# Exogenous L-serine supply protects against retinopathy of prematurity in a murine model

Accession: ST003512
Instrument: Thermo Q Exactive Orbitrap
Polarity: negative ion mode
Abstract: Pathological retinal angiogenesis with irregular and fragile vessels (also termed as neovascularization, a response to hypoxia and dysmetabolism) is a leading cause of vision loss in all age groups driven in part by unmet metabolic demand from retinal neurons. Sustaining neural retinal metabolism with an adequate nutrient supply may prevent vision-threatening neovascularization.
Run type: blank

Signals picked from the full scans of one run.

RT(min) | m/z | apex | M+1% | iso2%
5.70 | 125.0535 | 9.4e3 | - | -
5.70 | 109.0185 | 8.9e3 | - | -
5.70 | 629.3401 | 8.0e3 | - | -
5.70 | 118.9920 | 7.5e3 | - | -
5.72 | 93.0194 | 1.1e4 | - | -
5.72 | 462.3729 | 1.0e4 | - | -
5.72 | 109.0029 | 1.0e4 | - | -
5.72 | 82.0478 | 9.3e3 | - | -
5.72 | 186.0850 | 7.5e3 | - | -
5.72 | 204.0512 | 7.5e3 | - | -
5.74 | 241.1193 | 1.4e4 | - | -
5.74 | 121.0271 | 1.1e4 | - | -
5.74 | 150.0487 | 9.0e3 | - | -
5.74 | 262.0835 | 8.8e3 | - | -
5.77 | 96.0189 | 1.1e4 | - | -
5.77 | 105.0318 | 1.1e4 | - | -
5.77 | 273.1093 | 9.0e3 | - | -
5.77 | 132.0318 | 9.0e3 | - | -
5.77 | 206.1033 | 7.8e3 | - | -
5.77 | 221.1030 | 7.5e3 | - | -
5.77 | 153.0290 | 7.2e3 | - | -
5.77 | 91.0445 | 6.1e3 | - | -
5.77 | 76.9564 | 6.0e3 | - | -
5.79 | 186.0658 | 1.9e4 | - | -
5.79 | 107.0599 | 1.3e4 | - | -
5.79 | 217.1078 | 1.3e4 | - | -
5.79 | 354.0052 | 1.1e4 | - | -
5.79 | 132.0306 | 9.9e3 | - | -
5.79 | 284.1253 | 9.9e3 | - | -
5.79 | 156.0299 | 9.8e3 | - | -
5.79 | 263.1037 | 9.5e3 | - | -
5.79 | 183.0297 | 9.4e3 | - | -
5.79 | 229.0910 | 8.4e3 | - | -
5.79 | 490.2854 | 7.9e3 | - | -
5.79 | 244.1020 | 7.7e3 | - | -
5.81 | 228.0988 | 1.3e4 | - | -
5.81 | 256.1191 | 1.0e4 | - | -
5.81 | 202.1084 | 1.0e4 | - | -
5.81 | 74.0234 | 9.2e3 | - | -
5.81 | 305.1255 | 8.7e3 | - | -
5.81 | 291.1098 | 8.4e3 | - | -
5.81 | 88.5032 | 6.4e3 | - | -
5.83 | 141.0191 | 1.8e4 | - | -
5.83 | 209.0566 | 7.8e3 | - | -
5.83 | 91.0122 | 7.3e3 | - | -
5.83 | 165.0653 | 6.9e3 | - | -
5.83 | 242.0782 | 6.7e3 | - | -
5.85 | 107.0151 | 2.4e4 | - | -
5.85 | 107.0553 | 2.2e4 | - | -
5.85 | 311.2943 | 1.1e4 | - | -
5.85 | 281.1142 | 1.1e4 | - | -
5.85 | 211.0803 | 8.8e3 | - | -
5.85 | 143.0469 | 8.0e3 | - | -
5.85 | 232.1190 | 7.6e3 | - | -
5.85 | 279.7104 | 6.9e3 | - | -
5.87 | 126.0545 | 8.7e3 | - | -
5.87 | 235.1689 | 6.0e3 | - | -
5.90 | 245.1142 | 1.5e4 | - | -
5.90 | 217.0910 | 1.1e4 | - | -
5.90 | 279.1099 | 1.0e4 | - | -
5.90 | 198.8635 | 9.6e3 | - | -
5.90 | 168.0804 | 9.5e3 | - | -
5.90 | 167.0346 | 9.4e3 | - | -
5.90 | 218.9747 | 6.8e3 | - | -
5.92 | 103.0387 | 1.6e4 | - | -
5.92 | 244.9597 | 7.3e3 | - | -
5.94 | 78.3958 | 1.2e4 | - | -
5.96 | 208.0614 | 1.9e4 | - | -
5.96 | 227.0923 | 1.4e4 | - | -
5.96 | 226.0913 | 9.8e3 | - | -
5.96 | 238.1085 | 9.6e3 | - | -
5.96 | 906.2454 | 8.6e3 | - | -
5.96 | 146.0474 | 8.1e3 | - | -
5.96 | 178.0970 | 7.7e3 | - | -
5.96 | 226.5642 | 7.1e3 | - | -
5.96 | 215.0753 | 6.2e3 | - | -
5.98 | 126.0657 | 1.1e4 | - | -
5.98 | 148.0864 | 7.9e3 | - | -
5.98 | 191.1061 | 7.7e3 | - | -
5.98 | 162.0531 | 7.1e3 | - | -
5.98 | 86.0316 | 5.8e3 | - | -
6.01 | 94.9627 | 2.0e4 | - | -
6.01 | 96.9683 | 9.9e3 | - | -
6.03 | 265.1194 | 9.8e3 | - | -
6.03 | 231.0873 | 7.1e3 | - | -
6.03 | 277.1431 | 6.5e3 | - | -
6.05 | 105.0318 | 1.1e4 | - | -
6.05 | 143.0810 | 1.0e4 | - | -
6.05 | 130.9297 | 9.4e3 | - | -
6.05 | 83.0431 | 7.3e3 | - | -
6.05 | 78.3651 | 6.1e3 | - | -
6.07 | 244.0826 | 1.2e4 | - | -
6.07 | 128.0338 | 1.1e4 | - | -
6.07 | 185.0647 | 8.0e3 | - | -
6.09 | 126.0294 | 3.5e4 | - | -
6.09 | 94.0034 | 3.2e4 | - | -
6.09 | 107.0547 | 2.9e4 | - | -
6.09 | 97.0031 | 2.9e4 | - | -
6.09 | 162.0293 | 2.1e4 | - | -
6.09 | 135.0184 | 2.0e4 | - | -
